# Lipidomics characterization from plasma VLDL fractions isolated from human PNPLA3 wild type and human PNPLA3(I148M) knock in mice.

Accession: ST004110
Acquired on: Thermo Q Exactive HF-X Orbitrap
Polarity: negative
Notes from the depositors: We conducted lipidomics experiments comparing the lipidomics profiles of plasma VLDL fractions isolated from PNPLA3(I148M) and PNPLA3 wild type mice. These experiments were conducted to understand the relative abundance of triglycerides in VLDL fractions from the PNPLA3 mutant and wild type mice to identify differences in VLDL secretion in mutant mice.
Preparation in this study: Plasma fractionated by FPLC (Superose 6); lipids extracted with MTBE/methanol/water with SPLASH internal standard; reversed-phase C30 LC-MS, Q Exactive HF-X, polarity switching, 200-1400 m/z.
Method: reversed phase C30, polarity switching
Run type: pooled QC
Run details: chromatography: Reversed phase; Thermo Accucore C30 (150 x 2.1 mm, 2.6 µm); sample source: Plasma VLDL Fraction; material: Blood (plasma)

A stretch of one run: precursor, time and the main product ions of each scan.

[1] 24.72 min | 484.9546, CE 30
(213.087 100)
(91.021 71)
(393.374 48)
(93.017 41)
(183.946 19)
(475.670 18)
(306.954 18)
(68.968 17)
(275.000 16)

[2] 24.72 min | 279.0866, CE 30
(128.009 100)
(210.807 39)
(215.114 14)
(243.110 11)
(236.915 6)

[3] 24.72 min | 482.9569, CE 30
(59.013 100)
(467.393 73)
(91.021 42)
(452.456 25)
(51.080 22)
(193.853 22)
(408.803 21)
(105.886 20)
(123.162 20)
(59.011 17)

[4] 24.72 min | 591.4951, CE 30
(141.034 100)
(59.013 97)
(278.347 89)
(210.263 84)
(334.123 81)

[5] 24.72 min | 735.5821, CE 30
(91.021 100)
(217.103 81)
(682.955 73)
(334.868 72)
(63.924 61)

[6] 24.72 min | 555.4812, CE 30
(93.017 100)
(91.021 70)
(463.452 68)
(535.492 23)
(306.215 10)
(133.068 9)
(240.122 7)
(74.990 7)
(288.948 7)
(166.064 7)
(228.065 7)
(100.888 7)
(443.080 7)
(356.694 6)

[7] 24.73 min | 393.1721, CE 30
(325.184 100)
(210.269 47)
(237.970 5)
(372.836 4)
(372.779 4)

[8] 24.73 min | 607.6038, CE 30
(607.604 100)
(59.013 54)
(91.021 28)
(303.954 22)
(184.049 20)
(197.853 19)
(74.903 18)

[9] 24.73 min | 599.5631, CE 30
(91.021 100)
(192.187 48)
(397.107 46)
(82.091 44)
(215.997 44)
(485.432 43)
(250.304 43)
(85.076 42)
(594.703 40)
(123.091 38)
(86.029 36)

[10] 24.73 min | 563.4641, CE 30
(210.870 100)
(210.882 61)
(495.480 26)
(59.013 16)
(281.315 14)
(98.131 13)
(402.939 13)
(356.755 13)
(271.903 13)

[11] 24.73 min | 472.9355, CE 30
(91.021 100)
(380.363 99)
(93.961 71)
(198.093 71)
(198.197 70)
(200.981 68)
(233.158 67)
(50.972 65)
(266.220 64)
(92.979 63)
(236.166 62)

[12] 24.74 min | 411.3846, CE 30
(411.384 100)
(59.013 35)
(381.374 26)
(365.379 15)
(207.950 7)
(367.360 6)
(91.021 5)
(144.147 5)
(326.187 4)
(139.180 4)
(217.753 4)
(306.874 4)
(72.974 4)
(208.764 4)

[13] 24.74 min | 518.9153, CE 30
(197.121 100)
(344.414 100)
(60.085 99)
(245.798 97)
(177.864 88)

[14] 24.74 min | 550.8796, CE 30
(59.013 100)
(482.467 51)
(182.039 26)
(387.657 25)
(203.796 24)

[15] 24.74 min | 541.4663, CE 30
(91.021 100)
(449.436 44)
(213.976 37)
(93.017 20)
(93.000 14)
(133.068 7)
(157.173 7)
(366.910 7)
(209.236 6)

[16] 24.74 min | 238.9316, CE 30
(223.028 100)
(102.956 41)
(195.139 21)

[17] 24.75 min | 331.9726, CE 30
(128.009 100)
(217.979 29)
(213.964 15)
(195.997 11)
(213.976 9)
(112.985 9)
(258.732 6)
(314.816 6)
(219.023 6)
(71.989 5)
(90.116 5)
(92.931 5)
(89.941 5)

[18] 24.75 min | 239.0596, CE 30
(223.028 100)
(102.956 36)
(210.226 24)
(195.139 16)
(210.214 10)
(91.021 6)

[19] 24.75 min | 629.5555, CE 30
(210.262 100)
(334.207 9)
(425.396 9)
(478.159 7)
(562.101 7)
(478.765 7)
(53.907 6)

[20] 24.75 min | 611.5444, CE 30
(93.017 100)
(91.021 97)
(519.516 79)
(133.068 30)
(93.000 28)
(501.506 15)
(380.267 15)
(387.869 15)
(603.401 15)
(91.011 14)

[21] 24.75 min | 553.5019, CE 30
(537.471 100)
(91.021 99)
(553.504 24)
(93.000 15)
(363.199 12)
(67.949 12)
(121.163 12)
(126.046 11)
(233.809 10)

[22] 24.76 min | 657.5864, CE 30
(112.985 100)
(217.122 53)
(579.796 50)
(135.099 45)
(135.073 44)
(242.857 41)
(58.919 40)
(392.704 40)
(176.003 39)
(68.995 38)
(113.106 37)
(76.013 35)

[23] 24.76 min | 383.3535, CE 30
(210.867 100)
(383.353 98)
(59.013 56)
(325.184 30)
(210.879 19)
(337.347 16)
(139.832 12)
(234.812 12)
(281.688 11)
(137.837 11)
(147.884 10)
(63.062 10)
(178.995 10)
(151.813 10)

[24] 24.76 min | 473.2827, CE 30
(473.282 100)
(287.722 4)
(252.133 3)
(418.274 3)
(127.885 3)
(178.037 3)
(137.135 3)

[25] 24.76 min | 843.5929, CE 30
(115.920 100)
(158.975 87)
(100.933 59)
(675.154 16)
(608.620 15)
(136.903 15)
(708.698 14)
(84.951 14)

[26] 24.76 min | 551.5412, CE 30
(551.541 100)
(59.013 81)
(521.529 37)
(420.287 13)
(91.021 13)
(507.516 12)
(231.820 11)
(279.922 11)
(332.694 11)
(117.157 11)
(106.941 11)
(95.921 10)
(162.209 9)

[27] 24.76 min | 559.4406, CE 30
(210.220 100)
(210.233 86)
(210.241 21)
(162.209 15)
(427.705 13)
(150.988 13)
(501.883 12)
(75.917 10)
(353.101 10)

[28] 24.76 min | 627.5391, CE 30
(210.237 100)
(210.256 23)
(91.021 12)
(381.358 11)
(591.324 10)
(550.417 9)
(91.108 9)
(553.941 8)
(530.125 8)
(54.993 8)
(71.892 8)
(142.004 7)

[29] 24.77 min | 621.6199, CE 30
(59.013 100)
(621.620 62)
(91.021 29)
(279.142 18)
(305.192 18)
(400.161 17)
(64.027 16)

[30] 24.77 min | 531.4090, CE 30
(236.958 100)
(267.108 84)
(73.003 82)
(253.880 80)
(75.920 79)

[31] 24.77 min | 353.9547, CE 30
(217.979 100)
(212.138 24)
(106.985 15)
(285.967 8)

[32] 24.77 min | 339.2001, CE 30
(339.200 100)
(170.197 2)
(91.868 2)
(236.847 2)
(250.754 2)

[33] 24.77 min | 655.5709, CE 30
(91.021 100)
(235.100 67)
(335.082 63)
(314.105 58)
(217.252 54)
(321.376 53)
(440.964 52)
(310.270 50)

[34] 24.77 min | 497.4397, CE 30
(481.407 100)
(91.021 73)
(59.013 13)
(94.116 9)
(403.742 9)
(264.023 9)
(268.334 9)
(395.088 8)

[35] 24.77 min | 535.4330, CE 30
(467.447 100)
(310.182 34)
(61.950 31)
(225.921 30)
(334.156 29)
(418.995 29)
(439.211 28)
(60.069 26)

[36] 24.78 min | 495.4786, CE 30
(495.478 100)
(59.013 86)
(465.468 30)
(451.452 24)
(449.474 9)
(87.044 8)
(300.806 6)
(284.208 5)
(275.167 5)
(230.813 5)
(139.149 5)
(51.975 4)
(248.816 4)
(371.196 4)

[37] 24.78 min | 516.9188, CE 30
(123.108 100)
(274.322 99)
(72.978 96)
(240.997 92)
(331.680 91)
(71.916 89)
(252.193 87)
(51.077 82)
(185.799 80)
(127.109 78)

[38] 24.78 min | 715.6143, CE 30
(212.963 100)
(112.984 17)
(350.342 15)
(102.016 15)
(60.893 15)
(61.987 14)
(105.101 14)
(115.920 13)
(468.094 13)
(69.943 13)

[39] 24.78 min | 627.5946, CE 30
(210.211 100)
(210.230 64)
(210.247 26)
(617.548 19)
(116.928 19)
(89.883 18)
(602.861 18)
(178.885 17)
(406.139 17)
(398.687 17)
(210.263 17)
(91.021 17)
(117.150 17)
(251.055 16)

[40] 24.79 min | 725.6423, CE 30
(679.832 100)
(467.371 95)
(130.157 93)
(146.162 83)
(80.893 79)
(78.023 78)
(157.108 76)
(98.089 75)

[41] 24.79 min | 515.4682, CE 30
(210.811 100)
(210.799 18)
(311.169 14)
(160.197 10)
(262.720 10)
(314.344 10)
(113.083 10)
(223.987 10)
(357.289 9)
(324.774 9)
(343.965 9)
(415.291 9)

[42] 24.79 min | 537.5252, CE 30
(59.013 100)
(537.525 83)
(507.515 34)
(91.021 21)
(524.190 7)
(163.211 7)
(408.461 7)
(447.240 7)
(129.974 7)
(520.341 7)
(60.067 6)
(87.005 6)
(104.002 6)
(54.052 6)

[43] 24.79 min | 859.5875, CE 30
(115.920 100)
(158.975 79)
(100.933 63)
(655.349 5)
(594.578 4)

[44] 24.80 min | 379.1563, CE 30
(311.169 100)
(174.956 22)
(311.189 6)

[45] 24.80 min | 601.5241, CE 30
(282.262 100)
(240.734 91)
(487.568 91)
(69.086 84)
(138.111 75)

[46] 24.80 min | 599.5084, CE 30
(91.021 100)
(522.066 83)
(320.347 80)
(210.221 79)
(270.118 75)
(226.920 73)
(283.994 72)
(199.769 70)
(89.954 69)

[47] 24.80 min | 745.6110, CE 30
(699.604 100)
(61.987 36)
(338.357 26)
(340.950 24)
(246.771 24)
(309.028 22)
(68.888 22)
(82.059 21)
(96.873 20)

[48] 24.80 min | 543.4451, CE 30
(91.021 100)
(67.052 69)
(130.892 67)
(153.825 62)

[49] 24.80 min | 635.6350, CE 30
(59.013 100)
(635.636 84)
(61.987 46)
(118.999 27)
(462.484 23)
(628.589 22)
(471.471 21)
(75.962 21)
(62.994 21)
(176.020 20)
(135.130 20)

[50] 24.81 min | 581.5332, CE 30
(91.021 100)
(565.502 52)
(93.000 19)
(164.936 11)
(174.184 10)
(188.156 10)
(81.013 10)

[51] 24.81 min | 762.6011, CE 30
(61.987 100)

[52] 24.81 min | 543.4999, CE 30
(88.124 100)
(162.096 97)
(150.941 97)
(128.126 90)
(156.040 86)
(101.909 84)
(151.107 84)
(173.136 84)
(251.288 80)

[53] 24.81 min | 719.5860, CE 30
(61.987 100)
(57.972 42)
(640.141 41)
(639.526 37)
(431.131 37)
(59.013 36)
(252.948 36)
(358.080 36)
(158.975 35)
(366.804 34)
(134.010 33)
(122.878 31)
(147.868 30)

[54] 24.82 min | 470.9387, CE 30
(210.895 100)
(379.358 65)
(91.021 45)
(93.017 21)
(285.007 9)

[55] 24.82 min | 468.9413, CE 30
(59.013 100)
(91.021 44)
(424.424 38)
(112.985 34)
(459.522 32)
(232.904 31)
(349.289 30)
(453.378 30)
(120.134 29)
(189.984 27)
(87.045 23)
(64.984 23)
(60.064 22)

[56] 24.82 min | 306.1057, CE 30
(61.987 100)
(210.991 61)
(102.956 22)
(210.981 10)
(292.850 6)
(214.929 6)
(116.008 5)
(273.336 5)
(165.056 5)
(259.919 5)
(125.034 4)
(54.992 4)

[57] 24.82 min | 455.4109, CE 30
(455.411 100)
(210.981 31)
(59.013 11)
(73.876 8)
(275.042 8)
(279.333 7)
(210.999 7)
(210.965 7)
(94.045 7)
(113.983 7)
(169.865 7)
(344.060 6)
(293.769 6)

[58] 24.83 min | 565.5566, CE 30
(59.013 100)
(565.557 62)
(535.546 33)
(91.021 23)
(346.821 11)
(523.812 9)
(514.816 8)

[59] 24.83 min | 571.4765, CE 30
(91.021 100)
(93.000 71)
(349.814 64)
(66.984 64)
(131.041 53)
(116.912 52)

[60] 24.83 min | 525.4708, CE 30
(91.021 100)
(509.440 85)
(260.237 8)
(483.160 8)
(460.516 8)
(301.294 8)
(493.175 8)
(286.853 8)
(260.311 8)
(315.865 8)
(93.000 7)
(254.767 7)
(50.971 7)
(55.044 7)
